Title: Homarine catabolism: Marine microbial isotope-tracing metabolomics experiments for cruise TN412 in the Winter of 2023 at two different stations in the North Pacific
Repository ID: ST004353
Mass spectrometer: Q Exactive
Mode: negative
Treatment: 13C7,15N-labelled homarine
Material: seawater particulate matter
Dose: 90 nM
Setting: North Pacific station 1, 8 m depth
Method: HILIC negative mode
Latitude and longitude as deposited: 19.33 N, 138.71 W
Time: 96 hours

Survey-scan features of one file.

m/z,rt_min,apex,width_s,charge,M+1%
111.019,4.09,2.0e5,21,-,-
89.023,4.09,6.4e4,64,-,-
199.170,4.09,4.8e4,6,-,-
146.072,4.11,3.9e5,38,-,-
89.013,4.11,2.8e5,34,-,-
135.055,4.11,2.4e5,22,-,-
213.074,4.11,1.7e5,11,-,-
158.072,4.11,1.5e5,18,-,-
199.073,4.11,1.4e5,30,-,-
242.105,4.11,8.7e4,9,-,-
151.051,4.11,8.1e4,8,-,-
172.070,4.11,8.1e4,21,-,-
179.093,4.11,7.6e4,22,-,-
136.990,4.11,7.6e4,15,-,-
178.073,4.11,7.5e4,29,-,-
223.074,4.11,7.1e4,20,-,-
134.054,4.11,7.1e4,51,-,-
147.056,4.11,7.1e4,9,-,-
103.029,4.11,6.8e4,29,-,-
170.047,4.11,6.1e4,62,-,-
266.116,4.11,6.1e4,9,-,-
187.081,4.11,5.9e4,36,-,-
151.070,4.11,5.6e4,10,-,-
175.098,4.11,5.6e4,50,-,-
215.068,4.11,5.5e4,5,-,-
131.061,4.11,5.5e4,29,-,-
226.085,4.11,5.3e4,20,-,-
269.116,4.11,4.8e4,7,-,-
172.957,4.11,4.6e4,5,-,-
197.058,4.11,4.1e4,7,-,-
73.016,4.14,6.1e4,34,-,-
119.043,4.14,5.4e4,11,-,-
87.008,4.14,4.3e4,36,-,-
198.078,4.16,2.9e5,33,-,-
137.046,4.16,8.9e4,11,-,-
134.046,4.16,8.2e4,5,-,-
112.051,4.16,7.4e4,51,-,-
146.046,4.16,7.1e4,50,-,-
154.061,4.16,7.1e4,59,-,-
197.083,4.16,6.9e4,82,-,-
141.066,4.16,5.0e4,18,-,-
61.004,4.17,6.0e4,13,-,-
283.630,4.17,4.5e4,45,-,-
240.089,4.17,4.1e4,10,-,-
122.967,4.19,4.8e4,6,-,-
61.036,4.22,8.2e4,79,-,-
176.046,4.22,6.1e4,7,-,-
101.023,4.22,6.0e4,42,-,-
217.084,4.22,4.8e4,15,-,-
132.019,4.22,4.5e4,38,-,-
137.035,4.23,2.0e5,34,-,-
98.035,4.23,1.4e5,27,-,-
164.065,4.23,6.4e4,66,-,-
192.089,4.23,5.2e4,29,-,-
255.100,4.25,9.4e4,48,-,-
147.030,4.25,9.1e4,37,-,-
123.019,4.25,8.1e4,27,-,-
94.004,4.25,8.1e4,19,-,-
179.057,4.25,7.8e4,18,-,-
229.084,4.25,7.4e4,24,-,-
96.044,4.25,6.9e4,55,-,-
164.057,4.25,6.2e4,28,-,-
119.048,4.25,6.0e4,43,-,-
99.055,4.25,6.0e4,17,-,-
80.024,4.25,5.9e4,12,-,-
182.047,4.25,5.8e4,47,-,-
221.155,4.25,5.6e4,16,-,-
218.105,4.28,9.4e4,39,-,-
107.060,4.28,6.0e4,27,-,-
172.051,4.28,5.8e4,35,-,-
93.045,4.32,1.4e5,45,-,-
151.039,4.32,6.1e4,21,-,-
123.030,4.32,4.6e4,21,-,-
160.087,4.32,4.1e4,16,-,-
104.024,4.34,1.5e5,22,-,-
140.046,4.34,9.9e4,21,-,-
115.050,4.34,5.5e4,52,-,-
215.105,4.34,4.7e4,11,-,-
158.055,4.35,6.0e4,40,-,-
215.094,4.35,5.3e4,56,-,-
188.057,4.37,1.2e5,22,-,-
93.028,4.37,8.5e4,20,-,-
158.035,4.37,8.1e4,11,-,-
137.054,4.37,6.1e4,12,-,-
92.026,4.37,5.6e4,17,-,-
238.128,4.37,5.4e4,45,-,-
82.048,4.37,4.8e4,17,-,-
115.029,4.38,1.1e5,12,-,-
103.029,4.38,5.7e4,40,-,-
243.100,4.40,8.8e4,27,-,-
185.046,4.40,6.1e4,10,-,-
151.070,4.42,5.4e4,33,-,-
117.020,4.43,1.2e5,16,-,-
164.046,4.43,1.1e5,8,-,-
132.039,4.43,6.3e4,13,-,-
214.109,4.43,6.2e4,10,-,-
252.100,4.43,5.2e4,10,-,-
61.018,4.45,1.5e5,5,-,-
109.051,4.45,1.1e5,29,-,-
152.082,4.45,6.1e4,38,-,-
80.024,4.45,4.9e4,5,-,-
148.070,4.45,4.5e4,15,-,-
61.017,4.48,2.2e5,17,-,-
242.105,4.48,6.6e4,17,-,-
115.003,4.48,5.7e4,9,-,-
240.100,4.48,5.0e4,10,-,-
157.012,4.48,4.2e4,7,-,-
170.072,4.49,5.5e4,8,-,-
61.004,4.51,9.6e4,9,-,-
108.044,4.51,5.4e4,27,-,-
231.100,4.51,4.4e4,29,-,-
151.039,4.52,5.2e4,8,-,-
160.972,4.58,5.3e4,11,-,-
110.975,4.60,1.2e5,7,-,-
337.906,4.60,5.1e4,15,-,-
215.010,4.60,4.2e4,12,-,-
134.071,4.61,3.2e5,48,-,-
76.987,4.61,3.0e5,12,-,-
119.024,4.61,1.6e5,23,-,-
117.020,4.61,1.4e5,4,-,-
176.094,4.61,8.2e4,59,-,-
108.032,4.61,7.6e4,20,-,-
97.003,4.61,4.7e4,9,-,-
165.041,4.61,4.6e4,17,-,-
73.016,4.61,4.4e4,12,-,-
85.040,4.63,6.0e4,34,-,-
80.964,4.64,4.4e5,112,-,-
238.128,4.64,5.6e4,32,-,-
61.037,4.64,4.3e4,9,-,-
61.004,4.66,5.5e4,11,-,-
211.278,4.66,4.4e4,17,-,-
293.176,4.67,7.7e4,11,-,-
223.074,4.67,5.5e4,11,-,-
114.935,4.67,5.5e4,22,-,-
135.019,4.67,5.3e4,9,-,-
160.070,4.67,4.4e4,25,-,-
76.003,4.67,4.4e4,13,-,-
108.045,4.67,4.3e4,9,-,-
283.638,4.69,5.2e4,277,-,-
148.112,4.69,4.8e4,17,-,-
84.950,4.71,1.4e5,9,-,-
61.017,4.71,1.4e5,7,-,-
178.073,4.71,6.9e4,21,-,-
180.077,4.71,5.9e4,20,-,-
215.069,4.71,4.1e4,12,-,-
82.953,4.72,3.4e5,11,-,-
164.082,4.74,1.5e5,23,-,-
242.105,4.74,7.7e4,21,-,-
207.088,4.74,5.7e4,8,-,-
182.047,4.74,5.6e4,26,-,-
255.100,4.74,5.5e4,28,-,-
214.109,4.74,4.9e4,16,-,-
195.067,4.74,4.3e4,8,-,-
252.101,4.74,4.2e4,15,-,-
138.066,4.75,4.1e5,47,-,-
162.067,4.75,3.6e5,48,-,-
172.062,4.75,3.2e5,15,-,-
97.040,4.75,2.8e5,13,-,-
160.062,4.75,1.8e5,7,-,-
123.067,4.75,1.5e5,14,-,-
133.059,4.75,1.3e5,9,-,-
119.035,4.75,1.0e5,22,-,-
61.027,4.75,9.7e4,73,-,-
146.054,4.75,8.8e4,68,-,-
187.108,4.75,7.9e4,72,-,-
126.066,4.75,6.3e4,9,-,-
152.082,4.75,6.0e4,5,-,-
137.054,4.75,5.4e4,26,-,-
94.004,4.75,4.5e4,12,-,-
311.169,4.75,4.3e4,12,-,-
99.055,4.75,4.2e4,20,-,-
187.081,4.75,4.2e4,11,-,-
155.036,4.77,9.3e4,20,-,-
200.057,4.77,8.0e4,23,-,-
149.071,4.77,6.8e4,25,-,-
149.054,4.77,6.4e4,23,-,-
190.081,4.77,5.4e4,5,-,-
132.019,4.78,4.7e4,4,-,-
172.051,4.80,5.3e4,20,-,-
283.638,4.81,5.1e4,282,-,-
61.001,4.83,3.3e5,11,-,-
122.024,4.83,7.0e4,26,-,-
266.116,4.83,4.3e4,6,-,-
146.024,4.84,5.9e4,36,-,-
251.105,4.84,5.3e4,20,-,-
205.073,4.86,6.2e4,31,-,-
131.061,4.86,6.1e4,43,-,-
158.035,4.86,5.5e4,11,-,-
170.072,4.86,5.2e4,10,-,-
241.085,4.86,4.9e4,18,-,-
134.046,4.87,2.7e5,7,-,-
146.965,4.87,4.8e4,39,-,-
139.062,4.89,4.8e4,6,-,-
240.100,4.89,4.5e4,15,-,-
61.017,4.90,1.6e5,12,-,-
170.047,4.90,5.0e4,14,-,-
164.057,4.93,4.8e4,29,-,-
117.020,4.95,7.1e4,10,-,-
180.077,4.95,4.6e4,10,-,-
155.001,4.96,1.2e5,16,-,-
224.094,4.98,6.3e4,31,-,-
114.935,4.98,6.3e4,9,-,-
134.035,4.99,3.6e5,8,-,-
66.017,4.99,5.0e4,7,-,-
87.008,5.01,8.0e4,39,-,-
293.176,5.01,6.9e4,41,-,-
154.087,5.01,6.4e4,46,-,-
217.084,5.01,4.5e4,7,-,-
171.138,5.01,4.4e4,43,-,-
72.992,5.01,4.1e4,23,-,-
215.069,5.06,4.7e4,13,-,-
182.047,5.10,4.7e4,25,-,-
158.035,5.10,4.6e4,11,-,-
103.039,5.12,9.6e4,39,-,-
172.957,5.12,6.4e4,17,-,-
151.070,5.12,6.1e4,31,-,-
103.029,5.12,5.3e4,8,-,-
112.051,5.12,4.9e4,15,-,-
83.035,5.12,4.4e4,7,-,-
215.010,5.12,4.1e4,8,-,-
135.043,5.15,2.1e5,31,1,17
61.002,5.15,1.2e5,9,-,-
142.048,5.15,5.3e4,16,-,-
226.934,5.15,4.4e4,23,-,-
79.956,5.15,4.1e4,6,-,-
199.170,5.16,4.8e4,17,-,-
114.935,5.18,6.5e4,14,-,-
135.050,5.21,9.1e4,21,-,-
135.970,5.21,7.5e4,70,-,-
101.023,5.21,6.8e4,53,-,-
117.020,5.22,9.4e4,31,-,-
179.057,5.22,7.4e4,11,-,-
197.083,5.22,6.8e4,8,-,-
215.105,5.22,6.2e4,4,-,-
187.081,5.22,5.9e4,14,-,-
170.047,5.22,5.8e4,9,-,-
119.043,5.22,5.2e4,11,-,-
129.055,5.22,4.6e4,6,-,-
124.059,5.22,4.4e4,13,-,-
136.040,5.24,4.4e4,20,-,-
251.105,5.24,4.3e4,14,-,-
115.039,5.25,9.6e4,48,-,-
337.907,5.27,5.3e4,29,-,-
185.046,5.27,5.0e4,29,-,-
61.998,5.28,1.1e5,67,-,-
249.970,5.30,1.6e5,153,-,-
146.965,5.30,4.7e4,25,-,-
74.990,5.31,7.7e4,12,-,-
110.024,5.31,6.4e4,47,-,-
224.094,5.31,6.0e4,29,-,-
143.045,5.31,5.5e4,29,-,-
93.000,5.33,2.7e5,15,-,-
217.119,5.33,9.9e4,49,-,-
114.935,5.35,5.5e4,27,-,-
61.017,5.36,2.5e5,10,-,-
112.039,5.36,6.4e4,27,-,-
252.101,5.38,6.1e4,24,-,-
215.093,5.38,4.5e4,7,-,-
204.089,5.39,1.2e5,17,-,-
137.071,5.39,7.1e4,57,-,-
217.084,5.39,5.7e4,9,-,-
149.071,5.39,5.3e4,26,-,-
240.100,5.39,4.8e4,16,-,-
123.067,5.41,1.5e5,20,-,-
203.093,5.41,1.2e5,27,-,-
227.105,5.41,1.2e5,18,-,-
241.085,5.41,8.6e4,15,-,-
215.105,5.41,7.7e4,4,-,-
180.077,5.41,6.9e4,18,-,-
170.047,5.41,6.7e4,20,-,-
159.031,5.41,6.3e4,24,-,-
189.089,5.41,6.2e4,14,-,-
251.105,5.41,6.2e4,24,-,-
242.105,5.41,6.1e4,33,-,-
199.062,5.41,6.1e4,39,-,-
80.916,5.41,5.1e4,16,-,-
226.085,5.41,4.2e4,24,-,-
114.019,5.42,1.4e5,24,-,-
73.016,5.42,6.8e4,5,-,-
83.043,5.42,6.6e4,23,-,-
85.040,5.42,6.3e4,24,-,-
184.007,5.44,6.2e4,47,-,-
61.036,5.44,5.3e4,5,-,-
473.284,5.44,4.8e4,10,-,-
61.003,5.45,1.1e5,8,-,-
97.003,5.45,5.2e4,8,-,-
122.054,5.47,8.5e4,12,-,-
200.057,5.47,7.1e4,83,-,-
237.089,5.50,9.5e4,28,-,-
131.043,5.50,8.2e4,48,-,-
179.093,5.50,7.0e4,13,-,-
205.073,5.50,6.3e4,102,-,-
119.048,5.50,6.3e4,31,-,-
110.071,5.50,6.3e4,26,-,-
151.051,5.50,6.2e4,25,-,-
223.074,5.50,5.7e4,27,-,-
238.128,5.50,5.7e4,48,-,-
175.098,5.50,5.4e4,23,-,-
190.081,5.50,5.1e4,7,-,-
129.055,5.50,4.8e4,17,-,-
141.066,5.50,4.6e4,26,-,-
218.068,5.50,4.1e4,9,-,-
177.078,5.51,4.1e5,38,1,7
108.056,5.51,3.4e5,29,-,-
144.056,5.51,3.3e5,110,-,-
86.024,5.51,2.9e5,125,-,-
76.987,5.51,2.9e5,7,-,-
160.051,5.51,1.8e5,29,-,-
94.029,5.51,1.3e5,28,-,-
142.040,5.51,1.2e5,29,-,-
166.062,5.51,1.1e5,15,-,-
84.027,5.51,1.0e5,27,-,-
93.028,5.51,7.2e4,27,-,-
92.026,5.51,5.5e4,6,-,-
129.045,5.51,5.5e4,27,-,-
123.030,5.51,5.0e4,35,-,-
154.061,5.51,5.0e4,43,-,-
178.073,5.51,4.9e4,27,-,-
214.110,5.51,4.7e4,14,-,-
181.052,5.51,4.4e4,19,-,-
212.876,5.51,4.4e4,12,-,-
110.043,5.53,1.4e5,27,-,-
164.082,5.54,1.5e5,18,-,-
170.072,5.54,5.3e4,17,-,-
132.039,5.54,4.7e4,16,-,-
216.089,5.56,1.9e5,18,-,-
161.046,5.56,1.8e5,19,-,-
213.089,5.56,1.7e5,35,-,-
201.078,5.56,1.3e5,17,-,-
176.082,5.56,1.2e5,30,-,-
243.100,5.56,1.1e5,50,-,-
172.051,5.56,7.4e4,16,-,-
149.054,5.56,6.2e4,18,-,-
187.081,5.56,6.1e4,26,-,-
176.094,5.56,5.9e4,32,-,-
215.094,5.56,5.8e4,14,-,-
108.044,5.56,4.7e4,27,-,-
93.018,5.56,4.1e4,13,-,-
98.035,5.57,1.4e5,19,-,-
151.039,5.57,5.8e4,33,-,-
128.034,5.57,4.3e4,14,-,-
214.082,5.59,1.4e5,21,-,-
231.100,5.59,4.9e4,18,-,-
76.003,5.59,4.3e4,9,-,-
177.041,5.59,4.1e4,6,-,-
157.012,5.62,4.5e4,13,-,-
187.098,5.63,5.7e4,27,-,-
158.035,5.63,5.6e4,26,-,-
175.062,5.65,3.9e5,89,-,-
116.024,5.65,3.4e5,9,-,-
121.040,5.65,3.1e5,24,-,-
135.055,5.65,2.5e5,28,-,-
119.060,5.65,2.4e5,13,-,-
187.062,5.65,2.2e5,29,-,-
191.093,5.65,2.0e5,7,-,-
188.094,5.65,1.3e5,29,-,-
211.074,5.65,1.0e5,7,-,-
239.105,5.65,9.8e4,6,-,-
149.082,5.65,9.6e4,10,-,-
147.056,5.65,9.2e4,11,-,-
138.030,5.65,9.2e4,6,-,-
127.050,5.65,8.8e4,6,-,-
139.050,5.65,8.6e4,6,-,-
164.057,5.65,8.4e4,29,-,-
193.073,5.65,7.2e4,35,-,-
191.057,5.65,7.0e4,38,-,-
189.089,5.65,6.9e4,69,-,-
94.004,5.65,6.8e4,37,-,-
112.051,5.65,6.5e4,13,-,-
158.055,5.65,6.5e4,9,-,-
152.082,5.65,6.3e4,27,-,-
139.062,5.65,6.2e4,43,-,-
119.043,5.65,6.2e4,22,-,-
257.116,5.65,6.2e4,26,-,-
197.083,5.65,6.2e4,33,-,-
264.101,5.65,6.0e4,17,-,-
107.060,5.65,5.8e4,49,-,-
180.077,5.65,5.8e4,6,-,-
192.089,5.65,5.6e4,41,-,-
99.055,5.65,5.5e4,25,-,-
115.003,5.65,5.0e4,13,-,-
135.019,5.65,4.9e4,8,-,-
148.070,5.65,4.9e4,8,-,-
108.032,5.65,4.6e4,28,-,-
473.283,5.65,4.4e4,12,-,-
182.046,5.65,4.1e4,13,-,-
61.001,5.67,3.5e5,18,-,-
61.017,5.67,1.3e5,14,-,-
160.087,5.67,4.1e4,6,-,-
93.020,5.68,6.0e4,15,-,-
115.050,5.68,5.7e4,60,-,-
61.017,5.70,2.3e5,10,-,-
134.054,5.70,5.3e4,19,-,-
207.066,5.71,1.6e5,18,-,-
219.088,5.73,4.6e4,11,-,-
94.040,5.76,1.3e5,11,-,-
61.027,5.76,8.6e4,48,-,-
141.066,5.76,4.5e4,5,-,-
61.115,5.77,2.0e5,21,-,-
212.019,5.79,4.3e4,8,-,-
